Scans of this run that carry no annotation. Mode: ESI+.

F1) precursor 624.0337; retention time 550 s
[289.941,2] [331.952,3] [393.969,4] [413.976,3] [415.970,3] [455.987,3] [475.992,5] [477.989,6] [540.005,14] [558.016,5] [622.029,100] [624.034,2]

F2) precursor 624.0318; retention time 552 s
[331.954,2] [393.969,3] [413.978,2] [415.972,2] [455.986,3] [475.990,3] [477.989,6] [540.005,16] [541.008,2] [558.016,4] [622.029,100] [624.032,2]

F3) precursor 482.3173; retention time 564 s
[98.982,2] [155.007,4] [173.017,3] [216.058,2] [310.304,13] [311.308,3] [341.299,100] [342.302,20]

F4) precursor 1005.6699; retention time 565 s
[104.105,15] [184.070,19] [341.298,5] [482.315,5] [506.351,5] [524.362,100] [525.364,25] [526.367,7]

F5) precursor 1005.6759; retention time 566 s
[104.105,10] [184.071,21] [341.301,4] [482.320,3] [506.352,4] [524.365,100] [525.367,29] [526.369,6]

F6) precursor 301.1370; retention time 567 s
[104.104,38] [112.988,27] [118.918,34] [121.014,24] [136.928,90] [137.009,31] [154.941,74] [162.941,26] [172.945,28] [174.947,24] [180.955,25] [184.070,100] [192.954,54] [210.965,38]

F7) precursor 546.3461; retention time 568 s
[104.105,38] [105.111,2] [146.980,15] [176.989,2] [184.069,10] [291.227,2] [341.300,18] [342.302,4] [363.282,3] [487.273,100] [488.274,23] [489.281,6] [506.357,4] [546.347,22]

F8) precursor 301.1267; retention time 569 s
[104.103,33] [112.985,59] [118.914,35] [121.007,25] [136.924,100] [141.940,22] [154.938,52] [162.937,29] [167.041,23] [172.941,27] [180.947,47] [184.064,70] [192.949,36] [301.128,40]

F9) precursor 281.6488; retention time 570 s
[118.916,3] [121.021,10] [122.025,3] [123.028,3] [136.925,9] [149.016,100] [150.019,33] [151.018,3] [154.934,9] [162.943,7] [172.942,4] [184.068,4] [192.947,3] [198.956,3]

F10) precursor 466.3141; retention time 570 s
[98.981,5] [142.025,5] [155.005,12] [292.293,5] [294.306,100] [295.307,21] [312.316,20] [313.320,8] [392.280,9] [393.278,7] [448.305,8] [463.285,5] [464.292,9] [466.312,6]

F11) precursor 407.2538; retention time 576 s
[96.948,11] [97.102,12] [112.999,67] [113.018,16] [137.128,14] [146.109,10] [167.108,13] [169.026,100] [171.034,10] [172.973,11] [211.002,12] [248.903,11] [307.127,13] [320.924,12]

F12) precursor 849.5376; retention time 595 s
[113.000,11] [120.081,9] [129.103,13] [155.081,5] [169.029,78] [184.077,5] [201.125,6] [213.129,6] [244.134,6] [313.278,100] [314.282,28] [407.262,46] [408.270,7] [410.728,5]

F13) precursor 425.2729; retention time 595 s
[95.088,6] [96.090,2] [109.103,5] [113.001,62] [135.119,2] [151.148,2] [169.028,79] [170.033,9] [187.039,11] [239.239,6] [257.252,8] [313.278,100] [314.281,21] [315.281,6]

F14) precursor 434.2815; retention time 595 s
[93.090,7] [113.003,49] [136.121,9] [151.016,6] [155.018,8] [161.134,7] [169.028,100] [237.065,6] [257.233,7] [265.249,8] [339.291,13] [353.290,7] [414.981,6] [432.262,6]

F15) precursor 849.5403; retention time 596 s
[113.000,12] [120.082,8] [129.105,7] [143.116,9] [169.028,76] [170.034,6] [183.146,6] [187.039,14] [239.241,6] [300.171,7] [313.278,100] [314.284,13] [339.290,6] [407.262,37]

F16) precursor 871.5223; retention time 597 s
[120.079,5] [129.103,5] [134.987,5] [159.096,6] [169.029,31] [313.277,11] [314.280,7] [337.276,5] [339.295,11] [353.272,6] [407.261,6] [447.254,100] [448.257,17] [449.265,5]

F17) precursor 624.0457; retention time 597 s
[331.958,2] [393.977,3] [413.983,3] [415.977,3] [455.995,3] [476.002,3] [477.997,7] [540.015,16] [541.018,2] [558.024,5] [622.040,100] [624.043,3]

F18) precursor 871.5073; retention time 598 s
[120.081,8] [129.101,12] [134.980,5] [159.089,5] [169.026,31] [313.272,17] [314.280,6] [337.272,5] [339.287,16] [407.253,6] [433.268,6] [447.246,100] [448.250,19] [449.250,6]

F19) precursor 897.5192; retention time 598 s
[129.103,25] [159.093,23] [169.025,33] [243.139,13] [261.085,12] [313.273,16] [339.284,22] [447.244,62] [448.255,15] [469.227,30] [471.247,32] [473.261,100] [474.268,30] [475.264,17]

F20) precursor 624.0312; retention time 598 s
[331.953,2] [393.970,4] [413.975,3] [455.988,2] [475.991,4] [477.988,6] [540.005,13] [558.016,5] [622.029,100] [624.035,2]

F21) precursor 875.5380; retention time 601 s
[129.103,9] [169.026,100] [187.036,8] [285.156,9] [313.273,79] [314.282,14] [337.270,11] [339.288,75] [340.290,15] [407.255,32] [433.271,15] [447.247,38] [448.252,36] [449.250,14]

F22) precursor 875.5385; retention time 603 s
[113.000,15] [120.080,8] [136.078,10] [169.025,88] [187.036,10] [313.271,58] [314.273,19] [339.288,100] [340.291,19] [407.254,37] [433.269,24] [434.273,11] [447.247,45] [448.250,17]

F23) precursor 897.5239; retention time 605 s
[134.982,17] [136.077,10] [169.025,12] [254.149,8] [339.288,47] [340.295,12] [447.250,72] [448.251,18] [449.259,10] [469.231,8] [471.247,13] [473.264,100] [474.267,25] [475.275,9]

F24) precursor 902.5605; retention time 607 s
[112.999,13] [120.082,7] [169.026,80] [247.241,6] [337.270,7] [339.289,100] [340.293,24] [341.300,10] [433.273,19] [434.275,11] [448.254,6] [449.254,6] [473.269,10] [474.264,12]

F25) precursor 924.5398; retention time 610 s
[97.077,3] [129.102,3] [134.980,5] [136.077,3] [143.078,4] [283.135,2] [297.162,2] [313.269,3] [339.288,9] [363.289,2] [471.288,3] [473.262,100] [474.266,26] [475.276,15]

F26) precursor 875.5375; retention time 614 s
[112.998,9] [169.025,100] [170.029,12] [187.036,14] [313.272,76] [314.273,14] [339.288,52] [340.289,14] [341.302,11] [407.252,17] [408.255,9] [433.268,15] [435.281,8] [448.244,9]

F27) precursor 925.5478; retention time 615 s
[130.063,3] [134.982,8] [136.071,3] [155.082,2] [339.286,4] [340.289,2] [341.296,3] [379.277,3] [473.262,100] [474.267,22] [475.275,25] [476.281,4]

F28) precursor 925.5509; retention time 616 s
[134.978,3] [136.071,2] [209.015,2] [339.286,5] [340.297,2] [341.304,3] [351.938,2] [455.261,2] [471.248,4] [473.262,100] [474.267,28] [475.277,35] [476.279,8]

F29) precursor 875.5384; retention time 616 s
[112.997,12] [120.080,9] [169.025,100] [170.028,12] [239.237,8] [313.272,44] [314.274,12] [339.289,45] [340.291,13] [341.301,17] [407.257,15] [408.259,7] [433.268,9] [473.257,6]

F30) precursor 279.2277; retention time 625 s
[95.085,21] [105.067,8] [109.097,13] [117.067,12] [121.025,12] [123.077,8] [137.127,15] [149.021,100] [150.026,9] [151.924,10] [177.164,8] [184.923,9] [186.966,11] [187.153,8]

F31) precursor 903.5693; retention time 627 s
[113.000,9] [169.025,100] [170.028,8] [187.036,14] [339.288,66] [339.336,5] [340.290,18] [341.304,34] [342.305,9] [433.269,17] [434.273,9] [435.286,16] [473.257,5] [495.244,4]

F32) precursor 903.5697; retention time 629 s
[112.999,12] [136.076,4] [169.025,100] [170.028,7] [187.034,17] [265.252,5] [339.287,72] [340.291,18] [341.303,44] [342.308,12] [433.270,24] [434.271,8] [435.286,15] [436.289,5]

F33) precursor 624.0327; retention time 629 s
[393.969,4] [413.976,2] [415.972,2] [455.987,4] [475.992,3] [477.988,5] [540.005,15] [558.016,6] [622.029,100] [624.034,3]

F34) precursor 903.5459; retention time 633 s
[112.998,6] [129.099,6] [169.021,100] [170.025,7] [187.031,11] [339.279,44] [340.283,13] [341.294,52] [342.297,11] [433.259,21] [434.264,8] [435.271,29] [436.277,8] [476.261,6]

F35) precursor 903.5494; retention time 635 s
[112.996,10] [169.022,100] [183.144,4] [187.033,9] [339.281,58] [340.284,20] [341.296,39] [342.299,10] [433.260,16] [434.261,9] [435.275,11] [436.278,7] [475.264,4] [497.246,7]

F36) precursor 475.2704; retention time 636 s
[109.097,8] [112.998,8] [134.979,34] [169.022,9] [209.015,19] [339.281,30] [340.288,12] [341.298,52] [342.298,9] [365.297,11] [381.291,14] [443.241,8] [473.254,37] [475.270,100]

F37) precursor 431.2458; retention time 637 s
[112.999,55] [114.003,5] [125.093,5] [134.978,6] [149.130,5] [151.074,8] [169.023,100] [191.004,10] [191.100,5] [205.123,5] [236.131,5] [247.246,5] [327.972,5] [431.244,11]

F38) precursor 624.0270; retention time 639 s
[331.948,3] [393.966,5] [415.966,2] [455.981,2] [475.986,4] [477.983,6] [540.000,13] [541.004,2] [558.010,5] [622.023,100] [624.027,2]

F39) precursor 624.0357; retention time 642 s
[331.953,2] [393.969,4] [413.979,2] [415.971,4] [455.987,5] [475.994,4] [477.989,8] [540.007,15] [558.019,5] [622.031,100] [624.036,3]

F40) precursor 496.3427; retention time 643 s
[104.110,29] [113.000,28] [124.937,12] [156.966,36] [169.025,100] [174.899,11] [184.072,21] [184.097,11] [339.288,35] [341.306,61] [342.305,14] [463.219,14] [465.240,13] [496.340,13]

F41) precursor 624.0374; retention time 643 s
[331.956,2] [393.972,4] [415.975,2] [455.988,5] [475.997,4] [477.991,5] [540.009,16] [558.019,5] [622.034,100] [624.035,3]

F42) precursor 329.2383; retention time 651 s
[105.067,90] [107.082,50] [117.066,53] [119.082,74] [131.081,87] [133.097,94] [143.080,48] [145.097,100] [147.112,61] [157.097,49] [159.111,50] [173.127,72] [201.157,48] [329.237,100]

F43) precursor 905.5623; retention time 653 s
[112.997,10] [129.098,5] [169.021,94] [187.030,9] [339.281,18] [340.281,5] [341.296,100] [342.299,25] [433.258,6] [435.273,35] [436.275,5] [473.252,9] [475.267,14] [497.247,8]

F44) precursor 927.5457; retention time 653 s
[134.978,7] [169.021,3] [341.296,10] [342.297,5] [343.186,11] [361.199,5] [473.251,19] [474.257,5] [475.267,100] [476.271,26] [495.230,4] [497.247,7] [619.285,3] [925.479,3]

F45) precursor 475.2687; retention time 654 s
[134.978,40] [169.021,5] [209.012,20] [285.269,3] [339.286,5] [341.297,72] [342.301,17] [343.186,6] [381.287,8] [382.291,3] [443.247,6] [457.257,4] [473.251,19] [475.268,100]

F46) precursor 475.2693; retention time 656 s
[112.996,3] [134.978,31] [209.013,23] [339.280,6] [340.286,3] [341.296,63] [342.300,14] [343.300,4] [381.288,9] [382.287,3] [443.242,4] [457.256,5] [473.253,11] [475.268,100]

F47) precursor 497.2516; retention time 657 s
[112.997,31] [124.933,12] [156.960,54] [169.022,43] [184.070,12] [212.983,11] [339.280,15] [341.297,57] [342.304,8] [463.215,8] [465.223,40] [466.227,11] [495.236,10] [497.252,100]

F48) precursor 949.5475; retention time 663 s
[169.024,13] [341.303,17] [342.311,5] [435.288,4] [436.294,5] [465.231,4] [493.221,3] [495.240,8] [497.260,100] [497.335,4] [498.264,24] [499.266,10] [501.295,6] [515.269,4]

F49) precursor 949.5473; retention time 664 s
[120.081,5] [169.028,6] [339.289,5] [341.304,15] [342.308,7] [435.286,6] [465.232,6] [475.279,9] [493.254,5] [495.246,8] [496.250,7] [497.260,100] [498.263,24] [499.277,7]

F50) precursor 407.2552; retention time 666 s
[98.985,11] [112.998,74] [137.974,10] [161.007,8] [168.021,9] [168.953,9] [169.026,100] [193.153,9] [213.167,9] [214.048,10] [217.080,10] [269.189,8] [319.194,11] [348.168,11]

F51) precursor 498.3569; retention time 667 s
[95.087,6] [104.108,6] [113.000,25] [156.963,18] [169.026,53] [170.028,6] [184.074,8] [187.038,11] [265.255,6] [339.290,9] [341.304,100] [342.310,28] [465.236,10] [466.241,6]

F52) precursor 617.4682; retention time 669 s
[105.984,17] [269.934,13] [331.957,13] [334.167,17] [373.974,12] [393.974,15] [415.975,12] [455.998,22] [476.007,16] [478.000,42] [540.009,60] [557.158,13] [558.023,33] [617.466,100]

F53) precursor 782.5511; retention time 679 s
[146.978,100] [184.068,42] [264.261,22] [479.244,20] [497.252,19] [575.489,17] [577.500,33] [597.475,25] [599.485,35] [600.488,33] [723.481,33] [724.475,24] [780.536,31] [782.552,46]

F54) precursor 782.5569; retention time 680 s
[146.980,100] [147.984,16] [184.069,49] [453.226,17] [479.252,16] [497.249,17] [498.254,22] [578.513,19] [597.477,20] [599.495,39] [721.463,19] [723.489,32] [724.490,17] [782.553,36]

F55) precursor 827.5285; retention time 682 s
[136.078,8] [156.965,6] [341.307,6] [465.238,11] [467.274,6] [468.262,7] [469.232,8] [475.277,6] [476.278,6] [495.255,9] [497.266,100] [498.270,39] [499.270,9] [514.261,5]

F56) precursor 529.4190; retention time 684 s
[109.103,10] [121.067,10] [204.097,9] [260.972,9] [268.145,9] [271.028,8] [289.059,9] [302.902,8] [340.299,8] [341.312,40] [342.315,18] [396.372,9] [501.849,11] [529.417,100]

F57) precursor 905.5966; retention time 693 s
[113.000,11] [169.027,100] [170.030,7] [171.031,4] [187.037,11] [339.292,13] [340.291,4] [341.307,99] [342.310,33] [343.317,5] [433.278,5] [435.290,33] [436.293,16] [437.301,5]

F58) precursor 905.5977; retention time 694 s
[109.100,5] [113.001,9] [169.028,94] [170.033,7] [187.038,6] [215.140,4] [339.293,8] [341.308,100] [342.312,28] [433.276,8] [435.291,42] [436.293,19] [437.296,4] [497.267,6]

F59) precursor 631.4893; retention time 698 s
[150.949,7] [169.037,7] [247.166,7] [247.250,8] [296.119,7] [299.157,9] [317.229,9] [336.179,9] [350.210,8] [377.271,7] [398.258,7] [416.314,8] [497.291,8] [631.491,100]

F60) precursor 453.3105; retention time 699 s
[95.087,5] [109.106,4] [111.118,3] [113.003,67] [121.105,4] [151.019,3] [169.031,100] [170.035,7] [187.040,10] [285.287,3] [339.297,16] [340.304,6] [341.315,95] [342.318,20]

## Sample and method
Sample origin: Homo sapiens
Mass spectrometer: maXis
Method: aqueous extract, maXis
Material: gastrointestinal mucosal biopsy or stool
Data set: Human dataset
Keywords: Human, Gastrointestinal tract
